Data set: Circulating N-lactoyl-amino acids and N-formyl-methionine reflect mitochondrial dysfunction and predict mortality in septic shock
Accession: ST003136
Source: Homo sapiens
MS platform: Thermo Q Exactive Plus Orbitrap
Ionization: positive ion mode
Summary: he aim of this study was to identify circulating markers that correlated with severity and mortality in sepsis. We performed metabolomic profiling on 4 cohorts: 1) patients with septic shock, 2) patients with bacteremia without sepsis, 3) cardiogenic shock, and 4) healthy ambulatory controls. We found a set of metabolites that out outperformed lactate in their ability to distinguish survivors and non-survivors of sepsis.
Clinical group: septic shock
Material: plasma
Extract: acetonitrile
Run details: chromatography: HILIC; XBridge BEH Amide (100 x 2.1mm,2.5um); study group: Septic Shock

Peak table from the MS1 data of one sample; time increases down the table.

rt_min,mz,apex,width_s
4.36,329.211,4.9e5,5
4.36,227.103,4.3e5,6
4.36,200.128,4.2e5,6
4.36,347.222,4.2e5,6
4.36,160.043,2.8e5,6
4.36,563.247,2.5e5,6
4.36,311.200,2.4e5,6
4.36,519.088,2.1e5,7
4.36,533.110,1.9e5,12
4.36,606.348,1.8e5,7
4.36,502.301,1.5e5,7
4.36,558.291,1.3e5,6
4.36,331.150,1.1e5,22
4.36,205.082,8.2e4,5
4.36,168.077,8.2e4,14
4.36,217.118,8.0e4,5
4.38,242.100,1.7e6,5
4.38,314.123,4.6e5,5
4.38,103.039,3.3e5,8
4.38,491.209,3.0e5,5
4.38,632.401,2.8e5,6
4.38,615.374,2.3e5,7
4.38,403.321,1.3e5,6
4.38,378.162,1.3e5,7
4.38,89.060,1.1e5,9
4.38,512.160,1.1e5,11
4.38,216.068,8.9e4,19
4.38,164.038,8.6e4,15
4.38,136.037,8.4e4,13
4.40,163.097,1.3e6,5
4.40,254.160,8.9e5,5
4.40,191.091,7.5e5,5
4.40,189.073,5.0e5,7
4.40,267.155,4.6e5,5
4.40,230.150,3.4e5,11
4.40,247.058,3.1e5,5
4.40,513.192,3.1e5,4
4.40,289.041,2.7e5,13
4.40,87.044,2.6e5,6
4.40,637.356,2.3e5,6
4.40,302.054,2.1e5,5
4.40,255.211,2.0e5,8
4.40,616.369,2.0e5,7
4.40,135.044,1.9e5,6
4.40,385.310,1.3e5,6
4.40,223.169,1.0e5,7
4.40,544.283,9.5e4,8
4.42,274.165,1.4e6,6
4.42,284.064,9.8e5,7
4.42,291.191,5.4e5,4
4.42,218.150,4.7e5,5
4.42,279.134,4.2e5,6
4.42,261.095,3.4e5,7
4.42,340.197,3.2e5,5
4.42,277.097,2.6e5,6
4.42,254.114,2.2e5,5
4.42,152.071,2.2e5,12
4.42,449.253,2.0e5,8
4.42,172.083,2.0e5,6
4.42,194.065,1.7e5,6
4.42,273.221,1.6e5,9
4.42,198.053,1.5e5,5
4.42,372.127,1.5e5,9
4.42,388.998,1.3e5,5
4.42,329.085,1.2e5,5
4.42,391.157,1.2e5,7
4.42,473.064,1.1e5,7
4.42,134.118,9.8e4,37
4.42,277.089,9.5e4,5
4.42,200.092,8.9e4,11
4.42,134.109,8.0e4,5
4.42,361.246,7.8e4,5
4.44,348.238,6.5e5,6
4.44,387.176,5.1e5,7
4.44,275.123,4.8e5,7
4.44,259.061,4.2e5,6
4.44,197.078,3.8e5,5
4.44,237.079,3.8e5,6
4.44,205.155,3.4e5,8
4.44,266.106,3.3e5,5
4.44,282.133,2.7e5,6
4.44,246.181,2.6e5,9
4.44,217.068,2.4e5,6
4.44,237.019,1.9e5,5
4.44,216.098,1.9e5,9
4.44,165.014,1.8e5,6
4.44,288.088,1.6e5,6
4.44,288.101,1.6e5,5
4.44,332.134,1.5e5,7
4.44,219.069,1.4e5,5
4.44,133.099,1.3e5,7
4.44,551.283,1.2e5,11
4.44,172.088,1.1e5,8
4.44,489.180,9.2e4,8
4.44,312.087,9.2e4,7
4.44,132.109,9.0e4,5
4.46,140.071,1.6e6,5
4.46,98.060,6.2e5,5
4.46,475.247,5.9e5,6
4.46,210.110,5.7e5,5
4.46,88.076,5.6e5,22
4.46,176.092,4.9e5,6
4.46,215.103,3.3e5,6
4.46,132.097,2.8e5,6
4.46,170.118,2.7e5,6
4.46,198.074,2.5e5,12
4.46,142.123,2.3e5,9
4.46,283.127,2.2e5,5
4.46,297.106,2.1e5,6
4.46,156.066,2.1e5,5
4.46,254.084,1.7e5,8
4.46,196.058,1.6e5,6
4.46,181.072,1.2e5,5
4.46,257.113,1.2e5,6
4.46,350.144,1.1e5,6
4.46,398.145,9.8e4,6
4.46,126.091,9.7e4,9
4.46,431.243,8.9e4,7
4.46,259.129,8.4e4,15
4.46,301.080,8.1e4,7
4.48,86.060,1.7e6,5
4.48,195.028,1.5e6,5
4.48,98.035,6.5e5,6
4.48,221.092,6.0e5,9
4.48,140.045,5.6e5,6
4.48,171.113,4.3e5,7
4.48,328.161,3.6e5,5
4.48,370.086,3.4e5,5
4.48,140.107,3.4e5,6
4.48,82.065,2.8e5,6
4.48,72.081,2.7e5,9
4.48,104.992,2.5e5,19
4.48,342.177,2.3e5,5
4.48,210.053,2.2e5,6
4.48,243.121,1.9e5,8
4.48,402.173,1.9e5,5
4.48,400.144,1.8e5,6
4.48,148.097,1.7e5,6
4.48,216.061,1.6e5,8
4.48,289.126,1.2e5,5
4.48,141.066,1.1e5,7
4.48,270.131,9.9e4,5
4.48,302.098,9.2e4,6
4.48,324.080,8.7e4,5
4.50,313.136,1.8e6,7
4.50,204.087,1.4e6,12
4.50,175.058,1.1e6,7
4.50,199.001,7.8e5,51
4.50,129.074,6.0e5,7
4.50,592.369,5.6e5,6
4.50,242.113,5.3e5,5
4.50,295.086,5.0e5,7
4.50,260.053,4.7e5,9
4.50,257.186,4.4e5,5
4.50,206.040,4.2e5,5
4.50,129.102,4.0e5,7
4.50,127.039,3.9e5,5
4.50,138.055,3.5e5,13
4.50,120.066,3.4e5,5
4.50,159.065,2.9e5,6
4.50,203.082,2.3e5,7
4.50,187.110,2.2e5,6
4.50,493.219,2.0e5,7
4.50,126.055,1.8e5,17
4.50,347.095,1.3e5,7
4.50,243.084,1.2e5,5
4.50,224.089,1.1e5,8
4.50,644.401,1.1e5,5
4.50,321.078,1.1e5,7
4.50,317.056,1.0e5,32
4.50,98.071,9.8e4,19
4.50,465.169,9.6e4,5
4.50,99.067,9.3e4,13
4.50,271.090,8.4e4,6
4.50,139.988,7.8e4,25
4.52,277.176,6.0e5,5
4.52,277.085,5.7e5,5
4.52,263.042,5.6e5,8
4.52,299.067,4.9e5,5
4.52,515.201,3.9e5,7
4.52,335.111,3.8e5,5
4.52,188.176,3.4e5,35
4.52,127.087,3.3e5,6
4.52,281.111,2.9e5,7
4.52,531.175,2.7e5,5
4.52,215.089,2.6e5,5
4.52,216.033,2.5e5,7
4.52,120.102,2.1e5,7
4.52,236.103,2.1e5,7
4.52,523.069,2.0e5,6
4.52,545.051,2.0e5,6
4.52,75.055,2.0e5,27
4.52,235.071,1.8e5,6
4.52,290.160,1.8e5,7
4.52,198.087,1.7e5,5
4.52,297.142,1.6e5,6
4.52,75.068,1.3e5,6
4.52,76.039,1.3e5,8
4.52,147.065,1.3e5,6
4.52,241.118,1.2e5,6
4.52,279.031,1.0e5,6
4.52,225.085,7.7e4,6
4.53,215.064,1.7e6,7
4.53,184.037,1.2e6,6
4.53,190.107,9.4e5,7
4.53,165.076,6.9e5,6
4.53,182.102,5.7e5,6
4.53,291.155,4.8e5,5
4.53,191.139,3.2e5,6
4.53,87.057,3.1e5,6
4.53,190.045,2.7e5,5
4.53,389.153,2.4e5,5
4.53,331.223,1.8e5,7
4.53,119.070,1.5e5,5
4.53,203.032,1.5e5,5
4.53,267.095,1.4e5,6
4.53,147.078,1.3e5,9
4.53,73.076,8.6e4,9
4.55,175.071,1.7e6,6
4.55,132.066,8.9e5,5
4.55,306.002,5.0e5,8
4.55,154.047,5.0e5,5
4.55,239.100,4.9e5,5
4.55,85.028,3.9e5,5
4.55,283.140,3.1e5,6
4.55,295.132,3.0e5,5
4.55,253.079,3.0e5,6
4.55,193.097,2.3e5,6
4.55,231.038,2.1e5,15
4.55,243.140,1.8e5,5
4.55,580.145,1.7e5,7
4.55,189.123,1.7e5,6
4.55,275.160,1.5e5,6
4.55,321.976,1.4e5,6
4.55,346.222,1.2e5,8
4.55,384.267,1.2e5,6
4.55,291.070,9.4e4,12
4.57,558.163,1.3e6,8
4.57,200.128,1.3e6,5
4.57,157.061,1.0e6,5
4.57,178.090,9.1e5,5
4.57,161.063,6.8e5,5
4.57,351.062,5.5e5,5
4.57,284.020,5.3e5,7
4.57,222.097,5.3e5,11
4.57,217.118,3.7e5,6
4.57,162.113,3.5e5,9
4.57,252.090,2.6e5,5
4.57,156.102,1.3e5,5
4.57,231.170,1.3e5,4
4.57,222.155,1.3e5,5
4.59,742.164,6.7e5,6
4.59,200.997,3.3e5,53
4.59,764.145,2.9e5,5
4.59,140.017,2.8e5,5
4.59,206.102,2.7e5,9
4.59,390.009,2.5e5,11
4.59,264.034,2.1e5,8
4.59,227.103,1.6e5,13
4.59,303.064,8.9e4,7
4.61,374.035,1.3e6,9
4.61,396.043,1.1e6,6
4.61,418.025,4.6e5,9
4.61,191.150,3.3e5,6
4.61,519.088,3.3e5,7
4.61,126.012,3.1e5,6
4.61,125.004,3.0e5,7
4.61,324.058,2.6e5,5
4.61,361.233,2.5e5,5
4.61,258.024,2.1e5,7
4.63,743.678,3.6e5,5
4.63,246.133,3.5e5,7
4.63,503.615,3.2e5,6
4.63,361.070,3.0e5,7
4.63,227.006,2.5e5,6
4.63,157.975,2.3e5,48
4.63,328.139,1.2e5,13
4.63,433.999,1.0e5,9
4.65,275.197,1.8e6,6
4.65,182.058,1.8e6,6
4.65,430.291,1.3e6,4
4.65,257.147,1.3e6,6
4.65,288.193,9.5e5,6
4.65,221.186,6.6e5,7
4.65,325.152,5.8e5,5
4.65,562.322,5.2e5,6
4.65,262.178,4.9e5,5
4.65,260.149,4.4e5,6
4.65,360.261,3.5e5,5
4.65,71.798,3.3e5,6
4.65,143.163,2.7e5,12
4.65,299.137,2.3e5,6
4.65,318.166,2.1e5,6
4.65,440.006,1.8e5,5
4.67,144.044,1.8e6,6
4.67,144.111,1.2e6,8
4.67,346.245,7.9e5,7
4.67,102.055,4.8e5,13
4.67,553.207,4.4e5,12
4.67,343.222,4.3e5,6
4.67,156.042,3.9e5,7
4.67,320.229,1.9e5,7
4.67,141.041,1.4e5,12
4.67,116.107,1.2e5,18
4.69,144.159,1.6e6,7
4.69,118.129,3.3e5,12
4.69,693.217,2.5e5,5
4.69,118.072,1.1e5,18
4.69,118.000,9.0e4,9
4.71,144.114,7.4e5,9
4.71,144.127,6.0e5,9
4.71,144.076,5.3e5,6
4.71,156.077,5.0e5,13
4.71,183.062,2.8e5,5
4.71,570.125,2.1e5,4
4.71,499.132,1.7e5,6
4.71,229.191,1.1e5,14
4.73,178.086,1.1e6,6
4.73,411.050,9.9e5,6
4.73,144.045,9.0e5,7
4.73,267.059,5.9e5,5
4.73,233.063,5.9e5,7
4.73,419.623,3.6e5,7
4.73,245.075,2.5e5,8
4.73,228.010,2.0e5,7
4.73,70.065,1.7e5,9
4.75,177.135,1.2e6,6
4.75,402.077,8.3e5,6
4.75,329.080,7.3e5,8
4.75,200.038,3.9e5,7
4.75,258.109,2.0e5,5
4.75,231.134,1.8e5,6
4.75,128.107,1.8e5,21
4.75,427.023,1.4e5,6
4.75,172.083,1.4e5,5
4.77,351.062,1.6e6,6
4.77,134.118,1.2e6,7
4.77,175.108,8.2e5,8
4.77,358.113,7.2e5,7
4.77,179.005,6.5e5,6
4.77,145.133,6.3e5,7
4.77,416.166,6.2e5,6
4.77,737.202,6.0e5,5
4.77,277.085,4.7e5,6
4.77,449.231,4.5e5,6
4.77,299.067,4.3e5,6
4.77,510.154,3.7e5,5
4.77,140.017,3.5e5,6
4.77,180.049,3.4e5,7
4.77,95.049,3.3e5,7
4.77,367.036,3.2e5,6
4.77,108.044,3.2e5,7
4.77,201.160,3.1e5,7
4.77,274.165,2.7e5,9
4.77,565.262,2.7e5,5
4.77,277.212,2.7e5,6
4.77,126.066,2.3e5,8
4.77,274.072,2.1e5,7
4.77,515.174,1.8e5,6
4.77,183.079,1.6e5,6
4.77,237.087,1.3e5,7
4.77,222.097,1.0e5,13
4.77,150.055,9.9e4,7
4.77,105.104,9.5e4,7
4.77,418.145,9.3e4,6
4.79,123.044,1.6e6,5
4.79,286.129,1.5e6,5
4.79,119.049,8.9e5,6
4.79,147.044,8.2e5,6
4.79,203.053,8.0e5,5
4.79,268.091,7.7e5,5
4.79,91.054,6.3e5,7
4.79,560.307,4.1e5,6
4.79,190.082,2.8e5,5
4.79,349.237,2.7e5,6
4.79,348.069,2.3e5,8
4.79,219.098,2.3e5,6
4.79,118.065,1.9e5,7
4.79,283.059,1.8e5,11
4.79,111.044,1.6e5,5
4.79,121.065,1.5e5,5
4.79,132.044,1.4e5,7
4.79,153.022,1.1e5,11
4.79,346.222,1.0e5,8
4.79,326.087,8.9e4,8
4.81,256.129,8.6e5,6
4.81,247.106,8.3e5,6
4.81,331.227,6.7e5,6
4.81,372.066,6.4e5,6
4.81,318.191,5.1e5,7
4.81,213.085,4.7e5,12
4.81,707.191,4.5e5,6
4.81,721.144,4.0e5,6
4.81,304.162,3.0e5,5
4.81,241.080,2.7e5,6
4.81,202.145,1.5e5,11
4.81,344.207,1.5e5,26
4.81,381.187,1.3e5,7
4.81,228.134,1.3e5,9
4.81,271.206,1.2e5,8
